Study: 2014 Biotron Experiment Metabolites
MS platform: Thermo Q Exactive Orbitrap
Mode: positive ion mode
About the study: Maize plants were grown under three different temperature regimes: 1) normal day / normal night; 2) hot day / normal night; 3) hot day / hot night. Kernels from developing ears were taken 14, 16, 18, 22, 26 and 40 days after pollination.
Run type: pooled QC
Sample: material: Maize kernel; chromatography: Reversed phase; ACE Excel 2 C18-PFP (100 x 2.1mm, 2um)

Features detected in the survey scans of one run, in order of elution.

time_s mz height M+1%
843 221.1539 1.1e5 -
843 235.1694 7.2e4 -
843 243.1357 6.6e4 -
845 255.2317 6.2e4 -
845 126.0776 8.3e4 -
846 98.9848 1.8e5 -
846 272.2587 9.6e4 -
846 226.2166 4.8e4 -
846 282.2066 4.4e4 -
847 258.2793 4.4e4 -
848 89.5072 1.9e5 -
849 722.5056 4.5e4 -
850 390.2982 4.3e4 -
850 269.2113 1.7e5 18
850 84.0563 1.7e5 -
850 137.0712 6.8e4 -
851 110.5222 2.9e5 -
851 89.5072 2.0e5 -
851 133.0763 1.1e5 -
851 126.0777 9.1e4 -
851 81.5211 2.4e5 -
852 191.0859 5.9e4 -
852 83.0724 8.0e4 -
852 678.4779 5.8e4 -
853 279.2321 1.9e5 16
853 90.5074 6.4e4 -
853 160.0872 5.7e4 -
855 634.4526 1.1e5 -
855 324.2896 4.7e4 -
856 363.2197 1.3e5 21
856 249.1850 8.4e4 -
856 81.5210 1.8e5 -
857 112.0874 1.1e5 -
857 126.0665 7.2e4 -
857 112.0762 6.6e4 -
857 150.0777 5.1e4 -
857 83.0492 4.4e4 -
857 89.5072 2.1e5 -
858 255.2317 7.5e4 -
858 83.0454 7.7e4 -
858 591.4303 5.0e4 -
859 590.4256 1.3e5 -
860 221.1172 4.6e5 16
860 294.2069 3.0e5 19
860 83.0814 2.1e5 -
860 112.0510 7.0e4 -
860 322.2375 6.0e4 -
860 277.1799 2.5e5 17
860 121.0765 6.6e4 -
860 89.5072 2.3e5 -
860 81.5211 2.2e5 -
860 121.0513 8.6e4 -
861 163.0979 8.4e4 -
861 132.0355 6.7e4 -
861 203.1069 6.4e4 -
861 135.0919 5.9e4 -
861 87.0560 9.5e4 -
861 136.0871 1.5e5 -
861 86.0971 1.2e5 -
861 96.0563 1.1e5 -
861 84.0814 6.7e4 -
861 152.0821 5.1e4 -
862 134.0716 2.1e5 -
862 81.5210 1.6e5 -
862 294.2428 1.3e5 -
862 322.2950 4.9e4 -
863 161.0823 6.0e4 -
863 147.0667 4.3e4 -
863 120.0560 2.2e5 -
863 546.4002 1.6e5 -
863 136.0619 6.6e4 -
864 83.0532 1.9e5 -
864 312.2534 1.2e5 -
864 76.0765 7.0e4 -
864 298.2739 1.8e5 18
864 283.2631 5.2e4 -
864 81.5210 1.8e5 -
864 123.0557 6.1e4 -
865 83.0808 2.1e5 -
865 119.0608 1.3e5 -
865 280.2638 1.0e5 -
865 126.0778 9.0e4 -
865 176.1184 4.4e4 -
865 320.2559 1.0e5 -
865 195.1017 1.2e5 -
865 86.0971 1.2e5 -
865 112.5199 5.0e4 -
865 85.0678 4.8e4 -
866 84.0451 1.4e5 -
866 252.2321 5.2e4 -
866 296.2301 4.7e4 -
867 502.3749 1.4e5 -
867 507.3299 6.7e4 -
867 89.5072 2.3e5 -
867 81.5211 1.7e5 -
867 101.0825 6.4e4 -
867 261.2426 5.3e4 -
869 126.0776 7.4e4 -
869 547.4040 5.2e4 -
869 83.0451 9.1e4 -
869 877.5727 4.6e4 -
869 331.2246 4.5e4 -
869 101.0605 7.9e4 -
869 83.0491 5.3e4 -
870 97.0766 6.4e5 -
870 99.0923 4.5e4 -
870 73.0768 4.2e4 -
870 89.5072 2.2e5 -
870 123.0492 1.1e5 -
870 269.2112 1.9e5 -
870 113.0966 4.3e4 -
871 108.0561 2.1e5 -
871 133.5303 4.5e4 -
871 85.0678 4.4e4 -
871 251.1641 6.5e4 -
871 71.0612 6.3e4 -
871 503.3781 4.8e4 -
871 89.0716 4.3e4 -
871 458.3471 1.2e5 -
871 150.0664 4.3e4 -
872 225.2216 1.4e5 -
872 123.0492 1.0e5 -
872 463.3035 7.7e4 -
873 149.0825 1.0e5 -
873 83.0771 9.1e4 -
873 137.0824 6.0e4 -
873 146.0716 5.4e4 -
873 83.0530 2.1e5 -
874 147.0919 6.5e4 -
874 849.5416 5.3e4 -
874 311.1641 5.0e4 -
874 89.5072 2.3e5 -
874 135.0667 1.5e5 -
874 123.0669 6.3e4 -
874 122.0718 2.4e5 -
874 83.0695 2.0e5 -
874 113.0715 1.7e5 -
874 126.0778 9.6e4 -
874 101.0828 5.3e4 -
874 153.1138 5.0e4 -
874 174.1029 4.4e4 -
874 126.0917 4.4e4 -
874 175.0981 4.3e4 -
876 81.5211 1.4e5 -
877 110.5222 3.1e5 -
877 419.2766 6.7e4 -
877 277.2161 6.5e4 -
877 86.0971 1.4e5 -
878 83.0815 2.0e5 -
878 101.0605 8.0e4 -
878 253.2160 9.2e4 -
878 375.2501 4.9e4 -
879 83.0531 1.8e5 -
879 271.2272 1.2e5 29
879 262.1440 1.0e5 -
879 123.0492 9.9e4 -
879 512.4163 4.5e4 -
879 277.1799 2.5e5 21
879 317.2091 7.9e4 -
879 132.0355 6.7e4 -
880 83.0807 1.9e5 -
880 370.2951 6.2e4 -
880 89.5072 2.5e5 -
880 436.2698 4.7e4 -
880 414.3216 9.5e4 -
881 207.0807 3.8e5 17
881 101.0827 5.3e4 -
881 704.5787 6.1e4 -
882 111.0445 4.4e4 -
882 89.5071 2.1e5 -
882 86.0971 1.7e5 -
882 98.0142 4.3e4 -
882 126.0776 5.5e4 -
882 85.0678 4.8e4 -
883 279.2320 1.6e5 19
883 324.2893 1.4e5 -
883 365.1362 1.1e5 -
883 346.2713 6.4e4 -
883 278.2478 5.1e4 -
883 89.5071 2.3e5 -
884 83.0808 2.2e5 -
884 83.0694 2.1e5 -
884 163.0756 1.0e5 -
884 207.1746 5.2e4 -
884 343.1539 8.9e4 -
884 468.3890 5.5e4 -
884 183.1379 5.0e4 -
885 83.0529 2.2e5 -
885 101.0605 9.0e4 -
885 781.0548 4.7e4 -
885 85.0677 4.5e4 -
885 360.1808 4.4e4 -
885 126.0777 6.5e4 -
886 83.0771 1.0e5 -
886 298.2740 9.1e4 -
886 447.3137 1.4e5 -
886 83.0492 5.5e4 -
886 443.2410 5.2e4 -
886 98.0800 4.3e4 -
887 83.0407 2.2e5 -
887 403.2484 9.5e4 29
888 273.2060 5.0e4 -
889 310.2379 1.8e5 -
889 86.0971 1.6e5 -
889 424.3638 1.1e5 29
889 101.0605 8.7e4 -
889 429.3184 6.8e4 -
889 123.0556 4.5e4 -
889 206.1666 9.4e4 -
889 90.5073 7.0e4 -
890 109.0230 2.7e5 -
890 83.0400 9.4e4 -
890 299.2583 8.0e4 -
890 703.5760 1.4e5 -
890 132.0354 7.0e4 -
891 149.0234 3.3e5 9
891 313.1437 1.9e5 19
891 296.2588 2.3e5 -
891 205.0862 2.6e5 12
891 795.5714 6.2e4 -
892 295.2266 1.5e5 -
892 312.2534 8.8e4 -
893 86.0971 2.1e5 -
894 380.3365 1.4e5 -
894 385.2918 1.1e5 -
894 85.0677 4.7e4 -
894 770.0629 4.2e4 -
894 228.2323 1.4e5 -
894 363.3104 5.8e4 -
895 84.0450 1.2e5 -
895 98.9847 1.1e5 -
895 381.3408 4.4e4 -
895 795.0682 8.3e4 38
896 86.0971 1.5e5 -
896 402.3574 8.9e4 -
896 253.2160 9.9e4 -
897 271.2270 1.2e5 20
897 336.3263 7.4e4 -
897 350.3266 5.1e4 -
898 81.5210 7.4e4 -
898 463.1308 6.4e4 41
898 480.1570 6.1e4 -
898 769.5592 4.8e4 -
898 98.9846 1.0e5 -
898 126.0777 7.4e4 -
899 336.3107 2.2e5 18
899 319.2840 9.4e4 -
899 89.5072 2.7e5 -
900 341.2659 1.3e5 -
900 83.0432 1.6e5 -
901 177.1137 4.9e4 -
901 85.0677 4.5e4 -
902 98.9847 1.1e5 -
902 90.5073 7.9e4 -
902 110.5191 6.6e4 -
902 86.0971 1.4e5 -
902 413.2327 8.9e4 -
903 344.3162 6.6e4 -
903 89.5071 2.2e5 -
903 83.0414 2.3e5 -
905 89.5073 2.6e5 -
905 98.9848 1.0e5 -
905 305.2477 5.1e4 -
905 254.2482 3.1e5 -
905 132.0354 6.7e4 -
905 314.2690 4.3e4 -
906 101.0826 5.7e4 -
906 86.0971 1.9e5 -
906 255.2511 6.1e4 -
906 85.0678 4.9e4 -
906 112.5202 4.7e4 -
907 275.2585 5.8e4 -
907 83.0770 8.1e4 -
908 112.0184 3.7e5 -
908 98.9847 9.0e4 -
908 781.0549 4.8e4 -
908 291.2320 5.5e4 -
909 83.0814 2.4e5 -
909 273.2212 4.9e4 -
909 133.5303 4.5e4 -
909 98.5126 3.6e5 -
909 83.0804 1.6e5 -
909 132.0353 5.0e4 -
910 98.9847 1.0e5 -
910 343.2856 5.8e4 -
910 700.5275 7.7e4 -
911 403.2332 8.5e4 23
911 425.2149 5.7e4 -
911 407.7495 4.3e4 -
911 83.0451 9.2e4 -
911 809.0858 5.9e4 -
912 199.1695 2.7e5 16
912 85.0677 4.7e4 -
912 111.1173 1.3e5 -
912 81.5211 5.9e4 -
913 83.0454 9.2e4 -
913 86.0971 2.2e5 -
914 84.0450 1.1e5 -
915 83.0408 2.3e5 -
915 89.5071 2.6e5 -
915 83.0445 6.9e4 -
915 97.5151 4.3e4 -
915 83.0709 1.6e5 -
915 349.2006 8.7e4 -
915 83.0768 8.6e4 -
915 370.3318 4.7e4 -
916 352.3207 6.5e4 36
916 366.2274 4.4e4 -
916 83.0811 2.4e5 -
916 371.1833 9.2e4 -
916 132.0355 7.2e4 -
917 391.2512 2.3e5 -
917 83.0451 9.3e4 -
917 101.0605 8.2e4 -
917 83.0805 1.8e5 -
917 407.2494 8.2e4 -
918 89.5071 2.7e5 -
918 340.2845 6.3e4 -
918 98.9847 8.9e4 -
918 392.2550 5.8e4 -
918 86.0971 1.8e5 -
919 98.5126 3.5e5 -
919 89.5071 2.7e5 -
919 101.0991 5.0e4 -
920 90.5073 6.5e4 -
920 83.0527 2.5e5 -
920 101.0605 8.2e4 -
920 285.2791 6.4e4 -
921 300.2901 4.7e4 -
921 89.5071 2.6e5 -
921 125.0964 6.3e4 -
921 405.2668 4.7e4 -
921 81.5211 5.5e4 -
922 112.0184 3.6e5 -
922 83.0407 2.1e5 -
922 84.0450 1.1e5 -
922 443.2410 5.0e4 -
922 90.5073 6.5e4 -
923 98.9848 9.1e4 -
923 223.2059 4.7e4 -
923 83.0449 7.7e4 -
923 798.5980 5.2e4 -
924 102.0344 4.8e5 -
925 102.5360 5.8e4 -
925 132.0355 6.3e4 -
925 429.2618 5.7e4 -
925 86.0971 2.2e5 -
925 497.3271 9.0e4 31
926 89.5072 2.7e5 -
926 407.2791 9.5e4 24
926 85.0678 4.7e4 -
926 438.3802 4.2e4 -
926 406.7485 1.4e5 -
926 784.0765 8.5e4 -
926 263.2373 4.8e4 -
927 475.3453 2.0e5 -
927 469.4078 4.2e4 -
928 83.0528 2.1e5 -
928 101.0605 7.3e4 -
928 545.4518 4.3e4 -
928 83.0815 2.2e5 -
928 420.7642 1.4e5 -
928 98.9847 9.3e4 -
929 476.3496 6.2e4 -
929 126.0777 5.8e4 -
929 90.5073 5.5e4 -
929 86.0971 2.2e5 -
931 269.2112 7.3e4 -
931 796.5843 5.1e4 -
931 89.5072 2.3e5 -
931 90.5265 5.3e4 -
932 110.5222 3.7e5 -
932 109.0230 2.9e5 -
932 333.1043 6.7e4 -
932 90.5074 6.8e4 -
932 112.5200 4.3e4 -
932 83.0446 7.7e4 -
932 795.5719 6.4e4 -
933 83.0407 2.2e5 -
933 83.0775 6.9e4 -
934 86.0971 2.1e5 -
934 274.1594 1.5e5 22
934 84.0450 1.0e5 -
935 121.1015 5.0e4 -
935 162.1277 4.9e4 -
936 83.0405 1.7e5 -
937 350.3268 6.4e4 -
937 352.3206 2.1e5 30
937 374.3026 8.0e4 -
937 90.5073 5.9e4 -
937 85.0678 4.6e4 -
937 98.9847 1.1e5 -
938 798.0943 5.5e4 -
938 112.5201 4.3e4 -
939 94.0456 4.7e4 -
939 132.0355 5.2e4 -
940 98.9847 9.3e4 -
940 728.5580 7.3e4 -
940 86.0971 2.4e5 -
941 279.1592 5.5e4 -
